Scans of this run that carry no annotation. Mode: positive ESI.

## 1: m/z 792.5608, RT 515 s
ProductMz: 71.0811 89.0569 164.9929 184.0700 216.1458 273.2393 337.1007 337.1983 338.1073 468.2606 475.3320 479.2693 480.2726 481.2773 482.2831 601.3102 635.3860 661.4625 775.5266 776.5252 789.4846 789.5743
RelativeIntensity: 8.0 7.9 8.8 30.6 8.3 12.9 100.0 9.3 12.5 8.0 8.5 14.1 10.2 64.4 11.5 7.9 9.3 9.3 65.2 15.2 13.3 9.4

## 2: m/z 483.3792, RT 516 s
ProductMz: 95.0800 97.0938 98.9836 121.0569 161.0565 164.9162 171.1108 172.0588 172.0966 183.0412 219.0979 219.1497 261.1044 266.2557 315.1207 337.0966 338.1675 387.2858 424.2220 481.2805 481.3540 483.3764
RelativeIntensity: 14.8 7.8 8.7 9.9 6.8 11.4 9.7 11.5 7.9 10.4 10.3 7.2 6.9 7.1 10.7 8.8 8.3 7.0 9.4 15.4 17.2 100.0

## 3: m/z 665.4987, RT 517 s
ProductMz: 117.0856 137.1052 175.1311 233.1721 291.2128 309.2216 325.1930 337.1021 338.1046 339.1085 365.1329 371.2339 407.2928 502.4392 523.4662 662.5386 663.4156 663.4515 663.5449
RelativeIntensity: 12.3 4.3 16.3 9.1 6.4 4.9 8.0 100.0 37.0 4.5 19.5 4.2 4.6 5.0 5.2 6.1 6.6 4.4 7.7

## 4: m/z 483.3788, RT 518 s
ProductMz: 97.0929 99.0807 109.0958 127.0830 138.0852 147.9976 154.0827 183.0461 183.1330 189.1596 197.1135 217.0717 225.0399 294.1432 313.0313 337.1022 355.1538 365.1316 463.3208 464.3739 481.3616 483.3782
RelativeIntensity: 8.3 8.7 7.9 9.3 14.8 7.3 7.4 8.3 11.5 7.6 7.5 8.1 7.5 11.2 9.6 13.8 8.3 8.2 7.8 8.7 14.5 100.0

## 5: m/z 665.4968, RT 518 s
ProductMz: 108.0811 117.0893 175.1275 233.1689 251.1849 291.2140 309.2265 325.2052 331.2393 337.1026 338.1027 349.2621 365.1292 407.2990 485.4319 502.4415 521.4460 621.4053 662.5398 663.4406 663.4804 663.5418
RelativeIntensity: 5.7 7.9 14.8 17.6 5.9 7.0 6.1 7.6 7.2 100.0 30.2 6.0 27.6 9.3 6.7 12.0 6.0 6.9 10.2 12.1 9.6 9.9

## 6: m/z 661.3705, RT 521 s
ProductMz: 337.1022 338.1058 347.2533
RelativeIntensity: 100.0 27.2 16.0

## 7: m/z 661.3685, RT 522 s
ProductMz: 337.1017 338.1041 347.2522
RelativeIntensity: 100.0 19.5 20.9

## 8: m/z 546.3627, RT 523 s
ProductMz: 149.0560 169.0471 177.0518 179.0658 197.0758 205.0485 207.0627 221.1102 223.0562 224.0626 233.0427 233.0792 241.0713 251.0509 252.0535 269.0623 279.1192 298.1284 307.1193 325.1241 337.1019 338.1034
RelativeIntensity: 5.7 9.9 23.4 22.5 6.0 13.0 21.8 5.3 66.2 7.2 5.4 7.4 12.6 100.0 11.0 24.1 11.3 5.1 6.2 13.1 36.2 9.8

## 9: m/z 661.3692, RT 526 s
ProductMz: 337.1020 338.1063 347.2533 348.2553 658.4577 659.4625
RelativeIntensity: 100.0 25.0 39.5 6.6 6.1 4.1

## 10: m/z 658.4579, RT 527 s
ProductMz: 143.0880 149.0592 265.2461 309.2762 310.2802 337.1001 338.1065 339.2847 340.2911 347.2532 397.3760 655.4237 658.4532
RelativeIntensity: 4.5 5.6 8.1 4.2 6.4 100.0 15.4 12.8 5.5 22.3 8.2 4.8 56.9

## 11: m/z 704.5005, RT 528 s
ProductMz: 157.1208 175.1301 177.1085 184.0702 337.1054 365.1336 366.1360 585.4841 687.4781 688.4833 701.4761 702.4352 702.5206
RelativeIntensity: 4.1 5.3 4.0 16.5 4.4 100.0 20.3 4.2 12.9 5.7 7.4 4.2 5.3

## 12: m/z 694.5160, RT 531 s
ProductMz: 117.0876 175.1293 233.1716 309.2766 337.0998 351.2845 365.1348 366.1382 367.1444
RelativeIntensity: 9.3 4.5 9.5 25.7 6.0 6.7 100.0 20.2 5.6

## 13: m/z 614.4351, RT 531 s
ProductMz: 95.0814 97.0614 111.0752 133.0954 139.1071 150.1325 177.1134 185.1198 195.1695 233.1836 255.1119 265.2419 276.2328 287.1256 299.1982 311.2809 339.2906 365.1339 468.3012 611.5018 612.5015 614.4340
RelativeIntensity: 9.1 7.7 7.9 8.6 13.2 8.5 7.9 7.4 11.1 8.8 7.8 9.1 8.3 8.8 10.9 12.6 9.1 18.5 7.5 13.1 9.2 100.0

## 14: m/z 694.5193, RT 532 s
ProductMz: 117.0858 175.1297 186.1211 233.1718 309.2796 337.0981 351.2841 352.2880 365.1332 365.3013 366.1366 366.3053
RelativeIntensity: 5.3 6.6 4.8 13.8 9.8 4.1 76.7 26.8 100.0 57.2 19.2 17.0

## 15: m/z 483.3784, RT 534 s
ProductMz: 91.0495 112.0326 115.0523 121.0599 121.0965 127.0364 149.0569 161.1265 167.1035 196.1342 252.1297 333.2585 341.2961 363.3007 365.1428 369.2703 397.2899 406.3198 447.3126 480.3153 481.3655 483.3754
RelativeIntensity: 4.4 4.1 5.8 5.0 4.0 4.1 4.8 4.1 4.1 4.4 4.2 4.4 5.1 4.0 4.9 4.7 5.2 4.8 6.6 4.1 24.8 100.0

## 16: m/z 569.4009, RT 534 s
ProductMz: 102.0831 115.0893 122.1039 125.0900 135.1125 139.1419 141.1263 170.1533 221.1411 239.1205 247.2396 248.2433 257.2465 268.2970 313.2036 331.2228 365.2768 446.2414 456.3369 543.7924 567.4344 569.4019
RelativeIntensity: 6.1 7.7 7.3 5.8 6.0 6.1 6.7 12.2 5.2 5.8 6.3 6.1 6.2 8.1 5.8 6.2 5.2 5.1 5.1 5.5 9.8 100.0

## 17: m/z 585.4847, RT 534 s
ProductMz: 107.0751 113.0902 121.0971 135.1129 139.1067 175.1076 187.1544 210.2062 247.2350 258.2495 261.1065 265.2488 303.2249 309.2079 311.2945 333.2729 337.1013 434.3217 526.3277 549.5052 583.4127 585.4802
RelativeIntensity: 5.6 5.1 4.8 7.0 5.7 5.5 4.8 5.5 9.4 5.6 7.3 10.8 21.4 5.7 15.5 5.4 7.0 5.4 5.4 5.8 6.4 100.0

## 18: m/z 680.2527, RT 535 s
ProductMz: 337.1018 338.1057 365.1331 366.1361 367.1412
RelativeIntensity: 63.5 11.0 100.0 20.9 5.7

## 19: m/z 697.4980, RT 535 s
ProductMz: 117.0873 157.1010 157.1154 175.1291 176.1356 215.1533 233.1758 273.1848 291.2188 302.2055 337.1084 349.2585 365.1354 367.1460 367.2720 369.2778 389.2489 407.2942 505.3291 564.3702 679.4590 697.4996
RelativeIntensity: 99.7 27.8 48.9 100.0 32.7 24.6 93.5 32.7 43.1 28.0 24.9 48.8 38.0 32.2 33.7 23.6 35.9 29.3 30.8 28.5 36.2 40.4

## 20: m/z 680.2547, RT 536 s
ProductMz: 337.1024 338.1060 365.1345 366.1366
RelativeIntensity: 44.0 12.6 100.0 19.8

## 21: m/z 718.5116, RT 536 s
ProductMz: 89.0554 133.0846 146.1064 149.0567 149.1310 150.0593 184.0703 263.2366 282.2778 301.2094 306.2845 307.2608 325.1655 335.2142 337.1009 363.1843 365.1325 523.2587 701.4734 715.3915 715.5107 718.5194
RelativeIntensity: 15.8 10.4 11.4 100.0 11.0 15.6 16.1 10.4 13.9 17.2 24.3 10.2 9.9 23.5 53.3 10.0 28.5 9.7 11.9 12.6 9.5 26.9

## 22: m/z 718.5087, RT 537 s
ProductMz: 121.0649 140.1024 149.0562 150.0603 184.0699 224.1701 233.1828 245.1429 250.1923 265.2448 306.2741 325.2956 337.1082 338.1083 365.1441 399.1696 408.3702 557.2697 575.4979 577.4990 701.4988 718.5117
RelativeIntensity: 6.4 5.6 100.0 13.5 16.5 6.0 6.7 5.9 5.6 6.0 20.9 6.6 29.2 6.0 11.4 5.9 6.6 5.9 15.5 7.4 6.2 12.8

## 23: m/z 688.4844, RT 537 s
ProductMz: 117.0879 157.1187 175.1287 215.1795 233.1697 245.1474 265.1732 277.1664 337.1057 347.2509 365.1324 385.2316 391.2096 407.3077 483.3787 487.3220 547.4762 548.4766 549.4882 563.3718 685.3917 685.5062
RelativeIntensity: 65.6 42.5 40.8 17.3 43.1 19.9 27.7 19.5 57.5 38.0 90.7 17.9 17.2 23.3 17.2 17.5 100.0 70.5 25.2 31.7 17.2 26.4

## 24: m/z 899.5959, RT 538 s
ProductMz: 117.0837 184.0704 239.1324 247.2375 283.2612 309.2794 311.2242 337.1030 338.1038 339.1113 365.1377 481.3182 515.2801 563.4601 585.4876 586.4872 589.5045 590.5169 885.6307 896.7349 897.6505 899.5844
RelativeIntensity: 5.1 8.1 5.1 4.9 14.6 6.1 5.0 100.0 24.2 5.0 19.2 4.6 5.0 5.3 26.3 7.9 8.4 7.2 5.5 5.3 4.6 14.8

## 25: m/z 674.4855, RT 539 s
ProductMz: 112.1048 134.0833 149.0560 150.0569 163.0721 176.1039 184.0692 219.0753 282.2747 307.2039 337.1033 338.1091 349.2641 351.1768 351.3065 363.2469 365.1342 616.4275 657.4774 671.4758 672.4639 674.4810
RelativeIntensity: 11.1 11.1 100.0 22.8 19.1 8.3 29.9 8.6 10.1 8.9 63.4 9.4 11.2 10.4 8.6 9.6 94.7 8.5 9.6 9.2 9.8 33.2

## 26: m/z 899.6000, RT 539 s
ProductMz: 133.0807 161.1140 180.0974 184.1598 283.2572 284.2633 295.6824 303.2271 337.1019 338.1065 365.2950 435.2172 483.3730 559.4740 560.4799 563.4558 585.4832 587.4877 589.5147 896.6136 896.7343 897.5555
RelativeIntensity: 8.1 4.9 5.5 4.2 8.7 4.8 4.6 4.2 100.0 15.8 4.4 4.2 4.2 4.4 4.5 5.1 19.1 4.8 4.9 9.2 6.4 7.3

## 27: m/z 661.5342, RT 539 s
ProductMz: 161.1276 164.9197 195.1244 231.0598 261.1095 278.2179 281.2640 337.1019 338.1041 339.2917 349.2770 350.2720 379.2458 379.2777 380.2807 405.2246 642.4346 643.4451 645.4655 659.4828 659.5986 661.5388
RelativeIntensity: 4.2 5.0 4.2 6.1 4.7 6.7 4.2 100.0 19.2 5.3 18.8 7.6 9.1 15.2 6.2 4.0 4.9 5.0 4.5 12.9 5.5 84.5

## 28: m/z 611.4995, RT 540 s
ProductMz: 133.0958 179.1798 247.2419 248.2319 249.1518 265.2519 305.2377 309.1901 311.2925 313.2745 314.2799 327.2227 328.2248 329.2448 339.2870 395.3598 479.2567 577.5266 608.4623 609.3202 609.4614 611.4992
RelativeIntensity: 4.4 4.6 12.4 8.1 4.2 16.1 4.9 4.2 5.4 12.1 5.7 100.0 11.2 10.2 7.7 4.3 17.8 4.3 4.6 11.5 5.4 44.7

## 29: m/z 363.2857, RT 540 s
ProductMz: 77.0355 105.0294 106.0082 106.0311 106.0650 148.1103 163.0716 164.0761 164.9185 165.0762 209.0740 219.1190 240.0875 264.2632 266.2843 322.1835 334.3000
RelativeIntensity: 9.8 100.0 5.3 27.2 11.2 10.8 35.6 12.4 7.1 6.7 5.9 7.2 6.6 7.0 6.7 9.7 7.6

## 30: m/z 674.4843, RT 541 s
ProductMz: 105.0304 111.0360 133.0829 149.0563 163.0714 184.0707 193.0819 194.0880 195.1259 249.1325 321.2964 337.1034 349.2708 365.1310 389.1924 450.1960 615.5381 617.5225 653.4785 657.4636 672.4703 674.4780
RelativeIntensity: 15.9 5.1 5.4 100.0 5.7 15.8 7.4 5.3 5.1 5.3 4.7 23.6 15.2 32.4 5.0 5.3 5.1 4.8 5.1 5.1 8.9 13.7

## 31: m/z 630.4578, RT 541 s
ProductMz: 103.0565 105.0287 111.0779 135.1062 147.1107 148.1180 149.0566 149.1301 150.0621 155.1032 157.0217 225.1107 245.1427 265.2513 279.0495 319.2247 325.2003 327.2207 333.1891 349.2689 351.2189 628.4623
RelativeIntensity: 5.9 8.3 5.9 5.5 10.2 6.5 100.0 6.3 11.5 9.1 7.0 6.2 7.4 5.8 5.7 6.8 12.6 28.5 6.2 19.0 9.1 6.2

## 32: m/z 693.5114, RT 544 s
ProductMz: 80.9447 115.0714 117.0849 150.0567 175.1352 191.1277 233.1719 269.7020 327.2325 337.1019 349.2619 351.1204 351.2487 365.1328 366.1295 367.3599 440.3105 445.2688 499.3660 691.4719 691.5215 691.6102
RelativeIntensity: 10.9 20.1 12.1 11.1 14.5 10.2 13.3 10.7 11.8 74.0 14.0 11.6 10.7 100.0 24.3 10.2 10.8 11.8 10.0 17.4 17.5 11.0

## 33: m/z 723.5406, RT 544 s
ProductMz: 117.0869 175.1277 176.1254 184.0704 186.1206 197.1143 233.1706 262.1933 291.2126 337.0978 349.2635 389.2519 523.3762 563.3764 585.4830 598.4462 720.4706 720.5932 721.3766 721.5076 721.5496 721.5909
RelativeIntensity: 52.5 100.0 38.9 48.9 32.7 31.4 56.8 35.5 33.7 61.3 36.1 45.8 32.9 38.3 39.9 31.2 35.5 31.7 45.2 60.6 37.3 34.9

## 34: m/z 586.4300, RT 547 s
ProductMz: 97.0988 100.1010 105.0294 127.0747 139.0341 149.0568 163.1428 218.1066 239.0141 247.2411 257.0294 265.2510 267.1146 289.1782 303.2350 311.3021 313.2710 333.2793 387.2013 549.4893 583.4573 584.4179
RelativeIntensity: 6.8 4.5 13.4 4.9 4.6 100.0 6.1 6.5 8.8 17.0 22.8 11.3 4.5 5.5 8.2 5.1 11.8 8.9 4.9 9.1 11.2 5.8

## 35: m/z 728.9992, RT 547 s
ProductMz: 117.0872 157.1168 175.1276 184.0698 186.1229 215.1379 233.1732 235.1606 244.1654 291.2173 313.2001 337.1078 389.2490 405.2671 447.2957 505.3231 563.3755 680.4487 726.0117 726.5237 726.5757 728.9998
RelativeIntensity: 18.8 35.3 79.0 54.0 22.8 25.4 31.1 12.9 22.3 27.1 15.7 28.7 37.3 14.4 25.5 22.7 24.4 19.2 18.2 13.3 17.6 100.0

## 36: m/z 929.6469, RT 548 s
ProductMz: 149.0486 184.0691 203.1821 308.1550 309.2746 337.1012 338.1074 365.1334 366.1355 499.3766 585.4875 586.4825 589.5083 590.5239 613.5234 615.5335 616.5247 776.1307 927.5839 927.6302 927.7035 929.6488
RelativeIntensity: 4.8 5.8 4.5 4.3 4.6 100.0 14.5 70.8 18.1 5.5 21.3 6.5 6.9 5.8 6.5 26.0 12.0 6.7 4.6 5.7 5.0 4.5

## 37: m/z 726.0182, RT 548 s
ProductMz: 117.0853 157.1205 175.1308 186.1189 215.1417 233.1706 273.1806 291.2167 349.2649 350.2529 365.1373 389.2508 407.3011 447.2850 465.3397 505.3288 563.3713 621.4160 679.4554 723.4813 724.4802 726.0148
RelativeIntensity: 70.6 42.7 100.0 27.0 55.1 74.0 19.7 68.1 21.4 20.3 34.5 32.6 37.6 33.1 18.8 40.4 34.2 19.8 42.0 36.4 32.7 23.4

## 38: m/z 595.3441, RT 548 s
ProductMz: 79.0485 132.0986 149.1313 165.0159 167.0294 177.1593 195.1186 227.1611 263.2388 266.2516 313.2689 337.1003 339.2839 340.2914 409.1420 465.2034 521.2653 539.2761 540.2890 592.3888 593.3890 595.3445
RelativeIntensity: 4.1 4.1 6.7 4.4 4.8 8.7 4.2 8.2 4.1 5.6 4.4 11.8 8.2 6.3 5.1 7.7 5.9 21.4 5.5 13.2 15.6 100.0

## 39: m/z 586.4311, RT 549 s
ProductMz: 95.0816 105.0264 123.1121 133.0831 149.0567 149.0861 150.0582 165.1666 178.1645 183.0259 209.0037 247.2417 257.0234 261.1072 265.2512 275.2540 286.2444 303.2318 307.2539 339.2857 403.2942 584.4460
RelativeIntensity: 7.1 8.2 8.0 5.0 100.0 5.3 12.4 6.5 4.5 5.3 8.8 8.8 9.0 10.3 15.5 5.0 6.4 4.5 4.9 8.4 4.9 7.0

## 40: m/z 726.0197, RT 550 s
ProductMz: 115.0708 117.0868 137.1016 157.1171 175.1306 215.1454 233.1723 244.1633 291.2135 309.2260 349.2509 365.1347 366.1377 389.2459 407.2981 447.2929 505.3363 563.3732 621.4118 679.4527 723.4699 726.0110
RelativeIntensity: 29.6 100.0 33.6 38.9 81.0 22.9 64.5 25.4 45.2 32.0 24.1 49.1 24.3 37.5 34.7 42.9 34.2 48.2 28.3 32.8 32.9 27.4

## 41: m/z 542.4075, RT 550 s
ProductMz: 105.0289 149.0560 150.0613 215.0990 223.0567
RelativeIntensity: 15.0 100.0 13.3 5.2 4.3

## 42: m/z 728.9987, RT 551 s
ProductMz: 89.0543 99.0754 117.0875 175.1320 186.1103 215.1454 233.1726 244.1618 291.2139 302.1695 337.1039 365.1375 389.2490 445.2735 447.2930 505.3309 563.3744 679.4658 726.4823 726.5909 727.4410 728.9960
RelativeIntensity: 19.0 17.4 34.7 62.2 18.0 15.1 29.1 27.7 25.4 17.6 19.9 54.1 20.1 16.8 24.1 32.7 35.2 22.5 25.6 15.4 18.9 100.0

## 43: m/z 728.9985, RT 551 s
ProductMz: 117.0884 133.0814 175.1295 184.0693 188.1039 233.1676 244.1570 273.1885 337.0990 365.1344 389.2445 447.2886 505.3318 553.4290 563.3757 585.4868 680.4650 725.5088 726.0146 726.5678 727.4880 728.9930
RelativeIntensity: 25.3 19.9 31.4 42.3 22.7 24.6 19.3 20.1 41.9 30.7 41.2 27.8 25.7 19.5 35.7 22.0 23.1 26.1 17.8 36.8 18.3 100.0

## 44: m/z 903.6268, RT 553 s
ProductMz: 337.1032 338.1008 365.1376 585.4789 586.4870 589.5137 590.5172
RelativeIntensity: 100.0 16.7 11.3 6.8 9.4 26.1 9.3

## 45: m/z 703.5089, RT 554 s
ProductMz: 133.0829 163.0701 184.0689 239.1456 253.1931 309.2723 337.1083 343.1500 365.1336 377.3243 701.4305 701.4775 701.5161 703.5190
RelativeIntensity: 5.8 12.3 8.5 4.4 4.2 4.4 5.2 8.2 100.0 18.8 8.5 8.6 15.0 8.5

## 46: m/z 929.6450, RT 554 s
ProductMz: 133.0827 243.1008 337.1033 337.2739 338.1058 365.1343 366.1328 405.1972 426.2853 585.4823 589.5193 615.5334 616.5294 617.5154 617.5570 639.2233 927.6305 927.7101
RelativeIntensity: 5.1 4.2 91.9 4.7 19.8 100.0 18.6 4.1 4.3 7.0 9.9 46.2 28.8 5.7 10.9 4.0 5.1 11.6

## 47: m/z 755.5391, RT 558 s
ProductMz: 117.0886 157.1027 157.1154 175.1297 184.0697 186.1216 197.1143 233.1704 273.1790 309.2775 313.1963 337.1012 349.2567 357.2317 365.1461 407.2935 445.2310 445.3115 505.3318 563.3737 753.5517 755.5318
RelativeIntensity: 50.1 14.4 17.6 34.3 100.0 16.1 17.2 98.4 21.8 17.7 16.7 35.7 22.8 14.0 17.9 12.8 46.9 14.0 17.4 16.5 30.9 46.3

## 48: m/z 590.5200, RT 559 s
ProductMz: 91.0488 119.0840 121.0984 135.1098 138.1321 145.0974 149.0551 149.1309 150.0585 165.0148 183.0233 197.1207 211.0137 239.0152 257.0244 279.1524 307.2650 311.2952 333.2714 337.1044 525.3058 590.5140
RelativeIntensity: 22.0 25.9 28.7 32.9 25.9 23.4 25.5 30.9 31.3 29.3 29.7 34.4 25.5 31.5 100.0 22.8 24.0 27.1 59.0 24.4 25.1 52.1

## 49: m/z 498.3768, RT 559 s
ProductMz: 105.0279 106.0332 149.0560 150.0586 209.1169
RelativeIntensity: 21.3 4.1 100.0 11.8 4.2

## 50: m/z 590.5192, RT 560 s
ProductMz: 95.0795 113.0814 125.1304 135.1144 160.1208 172.0701 173.1317 205.1526 209.1530 223.1503 235.0827 245.2211 247.2364 257.0235 285.1826 333.2717 337.1042 357.2522 371.2775 409.2679 466.3916 590.5198
RelativeIntensity: 55.8 44.6 47.1 80.6 47.1 40.9 51.2 40.9 40.9 50.4 43.8 45.0 69.8 64.5 43.0 84.3 100.0 46.7 49.6 62.8 47.1 89.2

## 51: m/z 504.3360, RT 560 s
ProductMz: 96.0912 131.0838 139.1093 179.0985 184.8875 187.1444 195.1805 199.1330 201.1269 205.1183 210.1231 223.1282 250.2128 261.2737 295.1738 305.2494 331.2129 349.2657 365.1248 472.3767 502.3831 504.3337
RelativeIntensity: 5.4 6.6 7.3 7.2 5.1 5.1 8.3 5.0 5.1 5.9 5.1 11.8 7.0 5.0 7.2 5.1 8.3 4.9 4.8 5.2 9.5 100.0

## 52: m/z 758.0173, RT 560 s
ProductMz: 117.0873 157.1194 175.1297 184.0705 186.1167 209.1530 233.1725 244.1633 337.1032 389.2519 445.2348 445.2836 445.3251 447.2964 505.3361 560.5068 561.5035 563.3711 722.5570 723.5601 755.5553 758.0156
RelativeIntensity: 25.6 17.3 20.1 80.2 24.7 16.3 19.1 31.3 21.5 32.4 29.8 17.5 33.5 52.5 30.1 40.9 16.5 32.4 28.4 18.4 34.4 100.0

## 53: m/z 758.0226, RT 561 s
ProductMz: 117.0869 175.1290 184.0717 186.1236 215.1454 233.1750 244.1625 337.1033 365.1279 389.2500 445.2339 445.3304 447.2921 448.2950 505.3311 506.3440 560.5095 563.3746 737.5001 755.5569 756.0462 758.0184
RelativeIntensity: 35.3 42.5 64.8 31.6 27.6 36.8 38.0 28.4 23.3 31.5 48.6 56.2 32.7 28.8 42.6 23.1 26.2 22.6 38.2 52.8 33.2 100.0

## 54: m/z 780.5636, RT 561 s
ProductMz: 117.0850 157.1233 184.0700 226.9511 247.8322 304.0060 324.1750 337.1002 338.1040 365.1370 389.2620 411.3604 463.3309 464.2889 464.3440 467.3603 473.8501 563.3753 777.5443 778.4979 778.5488 780.5624
RelativeIntensity: 22.9 13.5 100.0 9.1 8.4 7.9 8.6 31.9 21.0 13.9 8.2 9.3 10.9 8.6 11.4 14.1 8.1 8.0 8.5 9.7 13.9 29.6

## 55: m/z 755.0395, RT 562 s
ProductMz: 99.0755 115.0705 117.0870 157.1039 157.1173 175.1310 184.0704 186.1198 215.1437 233.1722 244.1637 273.1814 291.2149 349.2567 389.2527 407.2960 447.2867 465.3426 483.3559 505.3283 563.3759 621.4144
RelativeIntensity: 13.5 20.6 85.6 21.0 29.9 100.0 48.9 38.9 13.8 60.7 14.0 13.3 32.5 21.9 29.9 16.8 17.3 16.7 12.8 28.0 26.3 30.2

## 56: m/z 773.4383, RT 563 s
ProductMz: 184.0706 337.1023 338.1081 459.2660 459.3218 460.3267 461.3267
RelativeIntensity: 37.1 30.9 10.1 5.2 100.0 36.1 7.5

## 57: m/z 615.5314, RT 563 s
ProductMz: 89.0522 97.0991 133.0824 134.0867 135.1155 155.1074 175.0720 221.1346 233.0783 241.1423 307.2611 308.2690 309.2749 313.2678 333.2697 337.0942 421.3428 577.5219 612.5037 613.3672 613.4587 615.5354
RelativeIntensity: 8.9 9.7 10.8 9.2 14.3 13.3 8.7 10.0 8.7 9.0 10.1 11.1 26.2 9.3 13.1 10.7 11.1 9.2 11.8 9.0 53.3 100.0

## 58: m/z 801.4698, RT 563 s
ProductMz: 95.0787 115.0712 175.1030 184.0697 185.0724 262.2562 309.2758 337.1034 338.1173 364.2999 365.1351 366.1420 459.3274 460.3261 483.3512 489.3516 600.5721 621.4885 680.4581 798.5129 798.5729 799.5739
RelativeIntensity: 9.4 9.0 10.7 75.1 15.6 9.1 17.2 32.0 19.8 11.6 100.0 14.6 76.1 51.7 11.1 12.5 13.2 9.7 9.7 9.5 13.2 47.8

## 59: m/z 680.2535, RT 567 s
ProductMz: 337.1019 338.1053 365.1338 366.1376 367.1408
RelativeIntensity: 47.4 8.1 100.0 22.8 4.0

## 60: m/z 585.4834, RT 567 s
ProductMz: 109.0972 111.0786 123.1189 135.1147 137.1269 139.1097 163.1501 177.1596 247.2399 248.2498 257.2467 265.2502 303.2224 311.2910 312.2944 313.2718 393.3546 411.3591 549.4817 583.4186 583.4503 585.4822
RelativeIntensity: 20.2 12.4 8.1 13.1 11.4 9.3 10.3 15.7 45.7 9.3 13.2 55.6 13.3 27.8 8.1 15.5 9.0 8.1 10.1 10.7 16.0 100.0

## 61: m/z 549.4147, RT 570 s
ProductMz: 133.0823 155.0953 155.1755 165.1656 170.1497 190.1271 195.0938 195.1195 205.1259 233.0708 233.1057 249.1785 251.2382 261.1028 269.1331 282.2986 300.2692 337.1022 338.1090 365.3558 547.3568 547.4747
RelativeIntensity: 7.3 7.0 7.5 5.9 7.4 6.8 6.3 8.0 7.0 12.0 10.1 6.7 7.2 6.5 16.4 6.5 6.5 100.0 33.3 7.8 23.5 31.8

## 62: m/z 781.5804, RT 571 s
ProductMz: 115.0742 157.1209 159.1250 175.1291 184.0708 186.1211 215.1430 233.1739 270.7058 337.1082 389.2430 425.3238 445.2836 447.2962 464.2863 465.3553 505.3368 563.3784 679.4464 737.5042 764.6429 779.5220
RelativeIntensity: 25.3 15.0 20.4 63.6 100.0 15.6 15.8 22.6 14.6 25.0 14.5 16.4 13.0 13.6 19.3 14.7 26.5 26.2 13.9 21.9 12.7 15.7

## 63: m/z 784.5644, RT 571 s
ProductMz: 101.0929 117.0894 157.0983 159.1362 175.1265 184.0703 233.1665 291.2116 302.2088 313.2055 337.0985 349.2578 365.1379 443.2718 445.2213 447.3042 467.8070 469.3550 780.5473 781.5870 782.5781 784.5570
RelativeIntensity: 18.9 17.5 13.6 30.5 28.2 100.0 25.1 17.0 15.0 14.6 48.0 22.3 38.4 16.3 18.9 13.7 16.6 17.2 16.6 18.6 38.9 35.7

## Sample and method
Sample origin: Homo sapiens
Acquired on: maXis
Study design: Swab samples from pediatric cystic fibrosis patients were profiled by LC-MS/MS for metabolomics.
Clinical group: pediatric cystic fibrosis
Method: maXis LC-MS/MS
Project: Pediatric CF samples
